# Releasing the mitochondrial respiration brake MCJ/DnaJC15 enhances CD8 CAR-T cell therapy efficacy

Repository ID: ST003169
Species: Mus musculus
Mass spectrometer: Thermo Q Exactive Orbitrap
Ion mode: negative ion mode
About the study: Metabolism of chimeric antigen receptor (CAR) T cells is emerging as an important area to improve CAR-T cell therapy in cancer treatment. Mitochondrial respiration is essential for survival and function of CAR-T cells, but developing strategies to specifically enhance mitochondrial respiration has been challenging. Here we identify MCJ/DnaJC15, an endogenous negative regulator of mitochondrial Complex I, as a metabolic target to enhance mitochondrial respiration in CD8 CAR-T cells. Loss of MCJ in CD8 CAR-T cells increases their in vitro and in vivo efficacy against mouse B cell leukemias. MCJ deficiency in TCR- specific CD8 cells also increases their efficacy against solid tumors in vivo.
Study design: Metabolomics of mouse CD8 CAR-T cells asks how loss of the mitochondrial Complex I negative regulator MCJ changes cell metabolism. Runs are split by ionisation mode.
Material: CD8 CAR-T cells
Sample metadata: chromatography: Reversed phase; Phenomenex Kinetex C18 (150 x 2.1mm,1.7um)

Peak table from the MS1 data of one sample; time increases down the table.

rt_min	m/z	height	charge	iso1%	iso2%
0.80	147.030	7.7e4	-	-	-
0.80	226.918	6.9e4	-	-	-
0.80	350.810	6.2e4	-	-	-
0.81	226.978	3.7e5	-	-	-
0.81	137.036	2.7e5	-	-	-
0.81	115.004	2.7e5	-	-	-
0.81	213.899	1.6e5	-	-	-
0.81	212.901	1.4e5	-	-	-
0.81	267.871	1.0e5	-	-	-
0.81	179.883	1.0e5	-	-	-
0.81	134.895	9.9e4	-	-	-
0.81	214.896	8.8e4	-	-	-
0.81	177.968	4.1e5	-	-	-
0.81	212.911	2.0e5	-	-	-
0.81	266.873	6.5e4	-	-	-
0.82	163.953	4.6e5	-	-	-
0.82	163.840	2.6e5	-	-	-
0.82	257.819	5.9e4	-	-	-
0.82	126.965	4.3e5	-	-	-
0.82	241.856	1.8e5	-	-	-
0.82	259.022	1.6e5	-	-	-
0.82	261.914	9.0e4	-	-	-
0.82	100.934	8.9e4	-	-	-
0.82	319.873	8.7e4	-	-	-
0.82	172.994	8.6e4	-	-	-
0.82	178.966	6.7e4	-	-	-
0.83	220.960	4.4e5	-	-	-
0.83	207.942	4.2e5	-	-	-
0.83	83.025	3.2e5	-	-	-
0.83	141.017	1.6e5	-	-	-
0.83	176.970	1.6e5	-	-	-
0.83	162.955	1.3e5	-	-	-
0.83	119.963	1.0e5	-	-	-
0.83	160.939	4.5e5	-	-	-
0.83	206.944	3.5e5	1	6	44
0.83	140.012	2.7e5	-	-	-
0.83	281.014	2.6e5	-	-	-
0.83	162.934	1.8e5	-	-	-
0.83	165.005	1.2e5	-	-	-
0.83	166.013	8.0e4	-	-	-
0.83	161.937	1.2e5	-	-	-
0.83	180.973	9.9e4	-	-	-
0.83	274.932	6.7e4	-	-	-
0.84	152.978	8.7e4	-	-	-
0.84	275.930	8.3e4	-	-	-
0.84	80.917	3.2e5	-	-	-
0.84	197.963	2.3e5	-	-	-
0.85	177.968	5.7e5	1	5	-
0.85	83.025	3.3e5	-	-	-
0.85	110.985	8.2e4	-	-	-
0.85	102.957	6.5e4	-	-	-
0.85	127.001	4.3e5	-	-	-
0.85	146.923	1.6e5	-	-	-
0.86	174.970	6.9e4	-	-	-
0.87	177.968	5.5e5	-	-	-
0.87	160.936	1.3e5	-	-	-
0.87	141.017	2.6e5	-	-	-
0.88	662.102	5.2e5	1	23	6
0.88	216.031	1.0e5	-	-	-
0.88	540.054	9.9e4	1	20	-
0.89	382.075	2.9e5	1	12	9
0.89	154.905	8.3e4	-	-	-
0.89	78.919	2.9e5	-	-	-
0.89	111.020	1.3e5	-	-	-
0.90	78.959	5.6e5	-	-	-
0.90	547.957	2.4e5	1	13	-
0.90	133.014	2.1e5	-	-	-
0.90	98.025	1.9e5	-	-	-
0.90	103.004	1.3e5	-	-	-
0.90	242.078	8.2e4	-	-	-
0.90	189.040	6.2e4	-	-	-
0.90	243.062	4.6e5	1	7	-
0.90	248.054	3.2e5	-	-	-
0.90	352.064	1.9e5	-	-	-
0.90	278.018	1.7e5	-	-	-
0.90	250.046	1.5e5	-	-	-
0.90	135.031	1.5e5	-	-	-
0.90	306.058	1.5e5	-	-	-
0.90	212.090	1.2e5	-	-	-
0.90	283.164	1.2e5	-	-	-
0.90	86.025	1.1e5	-	-	-
0.90	163.040	9.1e4	-	-	-
0.90	153.032	9.1e4	-	-	-
0.90	363.107	8.3e4	-	-	-
0.90	364.105	7.5e4	-	-	-
0.90	280.013	7.2e4	-	-	-
0.90	232.988	5.9e4	-	-	-
0.90	307.047	5.8e4	-	-	-
0.91	279.016	2.8e5	1	7	-
0.91	293.032	1.4e5	-	-	-
0.91	292.034	1.4e5	-	-	-
0.91	218.960	1.1e5	-	-	-
0.91	258.958	9.5e4	-	-	-
0.91	95.025	7.3e4	-	-	-
0.91	306.049	5.9e4	-	-	-
0.92	126.965	4.2e5	-	-	-
0.92	150.983	2.6e5	-	-	-
0.92	283.984	6.6e4	-	-	-
0.92	129.019	4.2e5	1	5	-
0.92	85.030	1.1e5	-	-	-
